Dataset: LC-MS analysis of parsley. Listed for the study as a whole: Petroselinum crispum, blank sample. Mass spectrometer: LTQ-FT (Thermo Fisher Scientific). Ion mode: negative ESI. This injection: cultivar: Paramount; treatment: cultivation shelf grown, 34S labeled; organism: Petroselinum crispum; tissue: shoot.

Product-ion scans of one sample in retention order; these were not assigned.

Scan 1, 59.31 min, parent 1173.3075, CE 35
- 1129.343	999
- 985.508	33
- 1087.274	28
- 965.347	24

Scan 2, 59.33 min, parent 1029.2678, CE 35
- 985.290	999
- 883.721	41

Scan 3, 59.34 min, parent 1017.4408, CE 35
- 694.703	999
- 751.876	795
- 929.938	325
- 784.483	300
- 913.150	292
- 614.346	270
- 437.486	266
- 887.004	245
- 799.349	187
- 999.757	180
- 593.179	165
- 429.385	162
- 943.496	161
- 981.266	156

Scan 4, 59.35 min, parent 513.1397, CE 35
- 351.265	999
- 162.959	575
- 369.195	538
- 368.158	433
- 350.233	408
- 164.040	367
- 471.272	335
- 349.103	300
- 367.150	290
- 165.023	278
- 493.045	130
- 470.258	72
- 454.888	65
- 307.265	64

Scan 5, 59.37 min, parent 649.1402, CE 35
- 605.350	999
- 631.287	160
- 604.450	155
- 563.153	128
- 272.168	98
- 630.608	92
- 610.998	89
- 616.240	78
- 501.232	60
- 527.330	57
- 547.191	53
- 417.257	52
- 613.325	51
- 626.747	51

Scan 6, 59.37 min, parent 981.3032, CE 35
- 937.562	999
- 434.497	691
- 936.804	530
- 957.521	487
- 935.534	462
- 545.068	343
- 299.036	341
- 546.459	302
- 898.688	285
- 766.492	274
- 738.249	267
- 291.205	254
- 942.912	236
- 893.648	233

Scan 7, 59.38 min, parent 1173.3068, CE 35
- 1129.328	999
- 1087.134	58
- 1155.113	34
- 1134.700	32
- 965.538	28
- 1043.464	20

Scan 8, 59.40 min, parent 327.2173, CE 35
- 229.132	999
- 291.319	681
- 211.203	574
- 171.121	310
- 309.323	255
- 239.211	196
- 221.226	167
- 209.172	164
- 183.147	94
- 247.166	78
- 193.112	52
- 165.096	46
- 273.203	44
- 227.149	38

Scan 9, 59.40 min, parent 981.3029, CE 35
- 434.177	999
- 937.353	878
- 962.568	562
- 621.006	441
- 895.463	361
- 545.352	297
- 756.621	251
- 435.093	215
- 635.418	190
- 918.840	186
- 640.305	184
- 565.340	177
- 605.302	137
- 950.452	129

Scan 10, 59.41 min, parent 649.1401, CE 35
- 605.203	999
- 631.219	218
- 272.156	214
- 563.045	191
- 547.254	69
- 375.380	59
- 561.322	59
- 611.125	57
- 560.463	46
- 511.261	40
- 613.286	38
- 586.356	37
- 417.124	34
- 618.496	33

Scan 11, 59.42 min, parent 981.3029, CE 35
- 896.107	999
- 937.911	538
- 673.184	508
- 946.216	491
- 900.357	409
- 657.209	329
- 957.874	316
- 858.835	304
- 920.776	280
- 877.278	273
- 684.264	267
- 936.041	254
- 341.688	248
- 545.446	237

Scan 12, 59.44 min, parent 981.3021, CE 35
- 962.512	999
- 832.592	666
- 937.511	637
- 936.877	533
- 963.645	260
- 919.326	237
- 433.064	234
- 959.003	219
- 849.568	155
- 870.369	152
- 863.434	147
- 655.383	146
- 904.661	146
- 660.199	136

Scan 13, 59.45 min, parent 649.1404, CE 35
- 605.314	999
- 272.081	289
- 375.349	100
- 631.668	86
- 417.336	77
- 376.432	60
- 610.728	58
- 532.466	51
- 630.219	45
- 255.121	44
- 604.235	40
- 527.352	37
- 254.081	35
- 589.485	34

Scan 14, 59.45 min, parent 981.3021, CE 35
- 938.583	999
- 937.206	881
- 937.823	521
- 963.399	363
- 587.013	350
- 896.281	333
- 946.152	290
- 618.463	279
- 893.565	244
- 793.463	216
- 840.226	169
- 763.419	157
- 651.205	154
- 580.524	150

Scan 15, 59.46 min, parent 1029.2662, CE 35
- 986.328	999
- 985.205	333
- 635.367	76
- 997.836	47
- 851.296	30
- 816.435	29
- 483.656	25
- 737.638	24
- 928.100	21

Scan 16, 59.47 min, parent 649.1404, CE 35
- 606.253	999
- 272.187	719
- 605.396	499
- 631.281	369
- 518.299	322
- 491.424	214
- 632.440	199
- 561.003	196
- 517.604	172
- 473.197	168
- 254.096	161
- 519.404	157
- 614.202	154
- 418.343	153

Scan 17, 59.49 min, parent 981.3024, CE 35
- 937.189	999
- 938.319	620
- 842.451	505
- 895.570	460
- 963.641	360
- 748.533	238
- 653.671	237
- 693.256	225
- 818.437	212
- 847.306	208
- 636.453	206
- 825.731	197
- 645.357	195
- 831.787	158

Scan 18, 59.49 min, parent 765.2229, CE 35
- 721.218	999
- 643.405	39
- 732.406	24
- 718.971	22
- 747.384	21

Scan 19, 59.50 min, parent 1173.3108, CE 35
- 1129.318	999
- 1128.656	56
- 1148.590	38
- 1081.138	28
- 1066.781	20

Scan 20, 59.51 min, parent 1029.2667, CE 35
- 986.335	999
- 985.384	801
- 987.052	91
- 646.232	62
- 866.057	59
- 803.339	59
- 897.230	44
- 367.659	42
- 399.089	36
- 588.311	31
- 983.615	30
- 760.502	29
- 609.776	28
- 313.906	27

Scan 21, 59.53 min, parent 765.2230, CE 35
- 721.299	999
- 742.976	47
- 643.289	33
- 617.178	28
- 622.052	21

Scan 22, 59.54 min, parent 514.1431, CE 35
- 350.191	999
- 349.213	579
- 470.302	566
- 162.974	524
- 368.222	453
- 367.085	424
- 164.026	304
- 410.202	303
- 492.088	143
- 308.204	76
- 496.425	60
- 469.112	59
- 428.346	52
- 495.410	42

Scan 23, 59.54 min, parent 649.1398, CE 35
- 606.320	999
- 272.131	450
- 631.220	301
- 631.929	248
- 604.222	194
- 209.952	183
- 547.340	175
- 614.188	151
- 613.182	143
- 617.564	136
- 632.610	130
- 254.054	126
- 519.479	125
- 473.379	116

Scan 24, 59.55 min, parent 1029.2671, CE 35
- 986.417	999
- 985.816	283
- 822.539	87
- 944.297	73
- 1011.825	62
- 970.245	43
- 939.651	40
- 853.436	37
- 515.812	26
- 1007.448	25

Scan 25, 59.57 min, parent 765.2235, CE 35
- 721.203	999
- 643.406	53
- 642.773	27
- 729.045	22
- 617.346	22
- 679.201	21
- 677.145	20
- 746.749	20

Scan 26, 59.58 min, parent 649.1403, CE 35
- 606.414	999
- 272.104	441
- 631.458	336
- 376.287	165
- 578.618	162
- 632.429	151
- 273.086	148
- 603.443	145
- 605.500	134
- 255.178	125
- 487.041	125
- 550.434	100
- 381.164	98
- 458.390	96

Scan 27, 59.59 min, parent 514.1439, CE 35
- 350.243	999
- 470.272	963
- 163.020	726
- 349.138	671
- 368.195	556
- 410.291	520
- 367.041	434
- 164.066	280
- 469.662	171
- 495.389	113
- 291.175	107
- 308.179	97
- 324.891	96
- 496.487	78

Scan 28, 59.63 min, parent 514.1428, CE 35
- 350.209	999
- 410.276	593
- 470.192	571
- 349.216	477
- 163.014	445
- 164.041	325
- 367.246	308
- 368.237	292
- 308.126	114
- 492.104	91
- 469.289	89
- 491.420	87
- 454.342	71
- 291.186	62

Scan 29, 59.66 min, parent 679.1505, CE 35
- 635.223	999
- 646.391	41
- 661.408	33
- 660.322	29
- 647.407	24
- 272.100	21

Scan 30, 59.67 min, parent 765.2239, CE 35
- 722.314	999
- 618.434	168
- 744.154	64
- 704.177	55
- 680.089	46
- 571.342	45
- 617.771	43
- 545.209	41
- 748.518	41
- 705.522	41
- 750.154	40
- 747.295	36
- 576.188	27
- 646.397	24

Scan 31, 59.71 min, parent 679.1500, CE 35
- 635.205	999
- 661.243	41
- 593.039	21

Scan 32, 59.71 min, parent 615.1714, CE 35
- 471.265	999
- 469.262	999
- 571.376	765
- 427.168	409
- 468.458	341
- 597.347	264
- 451.250	246
- 596.352	223
- 513.189	203
- 570.311	197
- 509.109	194
- 307.165	176
- 553.308	143
- 425.227	136

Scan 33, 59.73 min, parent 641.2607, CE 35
- 609.362	999
- 597.254	137
- 565.370	72
- 519.376	36
- 487.202	28

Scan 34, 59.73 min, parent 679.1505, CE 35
- 635.202	999
- 593.031	38
- 646.457	28

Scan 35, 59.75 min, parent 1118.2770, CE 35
- 1030.380	999
- 1029.192	745
- 1074.240	289
- 1073.363	135
- 1032.341	78
- 367.384	73
- 1028.054	66
- 1071.643	53
- 968.509	52
- 1095.843	45
- 1072.315	42
- 1099.374	36
- 729.503	31
- 1070.988	28

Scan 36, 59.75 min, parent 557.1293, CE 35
- 515.266	999
- 513.215	203
- 514.598	142
- 541.324	75
- 473.292	37
- 350.277	35
- 517.262	22

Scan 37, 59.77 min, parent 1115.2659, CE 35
- 1029.275	999
- 1028.428	270
- 1073.106	245
- 1027.307	71
- 1030.188	31
- 1072.128	29
- 1030.993	25
- 861.832	25
- 1055.256	24
- 1000.995	21

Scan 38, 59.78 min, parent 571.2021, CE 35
- 527.511	999
- 553.415	276
- 498.877	243
- 390.215	169
- 407.223	166
- 225.187	159
- 499.598	131
- 502.169	123
- 485.263	96
- 540.411	93
- 508.218	88
- 497.814	78
- 439.296	74
- 539.559	70

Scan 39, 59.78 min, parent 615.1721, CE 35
- 469.288	999
- 471.135	899
- 571.437	674
- 427.208	472
- 553.180	366
- 468.241	341
- 513.216	246
- 467.310	218
- 451.053	216
- 307.203	200
- 596.433	199
- 597.548	190
- 570.331	161
- 424.986	132

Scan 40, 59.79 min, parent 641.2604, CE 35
- 609.344	999
- 597.394	177
- 565.354	79
- 509.502	24
- 518.828	23
- 487.380	20

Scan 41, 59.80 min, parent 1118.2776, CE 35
- 1029.281	999
- 1030.353	946
- 1074.154	776
- 1073.227	355
- 1031.173	132
- 1099.262	125
- 986.710	113
- 987.472	113
- 1101.998	95
- 1028.338	74
- 741.531	69
- 850.660	43
- 529.137	35
- 533.397	34

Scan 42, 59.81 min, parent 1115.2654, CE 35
- 1029.248	999
- 1028.240	938
- 1072.221	218
- 1073.244	196
- 1031.216	141
- 1030.169	64
- 986.441	59
- 528.671	21
- 864.452	20

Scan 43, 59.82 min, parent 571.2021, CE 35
- 527.235	999
- 553.409	497
- 448.353	269
- 539.341	210
- 513.742	190
- 246.235	165
- 475.179	151
- 363.323	138
- 525.222	132
- 498.365	120
- 490.841	116
- 486.965	112
- 411.340	107
- 534.120	101

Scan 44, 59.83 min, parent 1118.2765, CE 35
- 1030.330	999
- 1074.193	465
- 1029.145	427
- 1027.864	176
- 1081.180	159
- 1099.420	128
- 861.105	86
- 961.195	85
- 1032.282	75
- 565.025	71
- 697.657	67
- 1073.357	64
- 1056.602	53
- 935.370	41

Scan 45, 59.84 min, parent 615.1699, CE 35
- 469.210	999
- 471.282	957
- 571.382	855
- 468.438	458
- 570.392	443
- 427.302	359
- 509.399	271
- 451.340	240
- 307.224	214
- 597.532	202
- 513.122	197
- 467.391	183
- 553.354	180
- 425.349	162

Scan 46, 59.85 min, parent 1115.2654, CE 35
- 1029.328	999
- 1028.295	974
- 1073.126	355
- 1072.177	178
- 1031.257	105
- 1027.344	91
- 1030.347	87
- 1094.965	40
- 986.034	33
- 1026.604	22
- 1081.179	21
- 1098.344	20

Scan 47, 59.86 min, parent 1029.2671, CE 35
- 985.351	999
- 984.690	54
- 1011.015	45
- 864.325	41
- 963.321	30
- 943.536	26

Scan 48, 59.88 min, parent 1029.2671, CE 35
- 987.257	999
- 998.287	112
- 985.187	87
- 942.872	79
- 700.479	52
- 1013.727	48
- 653.393	39
- 1008.772	32
- 911.613	30
- 895.243	30
- 777.596	28
- 945.173	27
- 687.085	25
- 1002.594	21

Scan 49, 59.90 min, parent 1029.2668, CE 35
- 985.207	999
- 943.374	31

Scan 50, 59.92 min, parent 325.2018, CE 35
- 171.131	999
- 235.119	984
- 307.328	739
- 289.286	700
- 201.072	585
- 211.206	252
- 209.137	249
- 185.111	199
- 229.178	180
- 255.173	171
- 237.186	165
- 310.149	140
- 245.292	133
- 183.161	125

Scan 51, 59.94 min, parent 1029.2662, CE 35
- 985.212	999
- 471.072	22

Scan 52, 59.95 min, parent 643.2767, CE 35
- 611.294	999
- 567.440	155
- 520.344	63

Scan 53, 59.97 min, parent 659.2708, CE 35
- 536.302	999
- 627.442	879
- 524.359	181
- 641.400	148
- 626.790	133
- 504.339	129
- 523.326	92
- 583.546	84
- 355.386	80
- 609.424	67
- 615.100	64
- 492.196	60
- 585.369	45
- 613.545	43

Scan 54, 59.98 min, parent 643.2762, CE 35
- 611.290	999
- 567.340	141
- 520.247	63

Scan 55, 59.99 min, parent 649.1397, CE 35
- 605.324	999
- 604.335	312
- 631.261	291
- 630.193	201
- 613.103	106
- 611.283	70
- 616.316	59
- 563.105	51
- 405.421	38
- 572.164	38
- 586.140	37
- 602.336	37
- 469.511	35
- 328.104	33

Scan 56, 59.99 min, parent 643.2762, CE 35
- 612.322	999
- 611.379	861
- 568.464	144
- 567.367	102
- 520.258	67
- 521.321	48

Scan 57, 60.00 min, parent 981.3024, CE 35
- 937.262	999
- 850.133	213
- 546.381	197
- 787.057	194
- 767.404	146
- 962.834	109
- 667.469	109
- 867.177	101
- 769.018	99
- 829.287	86
- 935.140	77
- 919.621	67
- 625.574	65
- 737.205	64

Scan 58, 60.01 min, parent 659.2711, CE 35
- 627.268	999
- 536.250	905
- 523.171	173
- 504.297	160
- 524.320	152
- 355.295	146
- 641.431	115
- 583.397	111
- 492.042	109
- 615.298	77
- 609.315	45
- 565.401	33
- 585.193	29
- 627.873	24

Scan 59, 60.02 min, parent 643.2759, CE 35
- 611.331	999
- 567.428	144
- 520.223	64

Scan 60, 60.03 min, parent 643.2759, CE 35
- 611.343	999
- 612.326	528
- 567.422	119
- 568.470	74
- 520.278	61
- 521.385	29
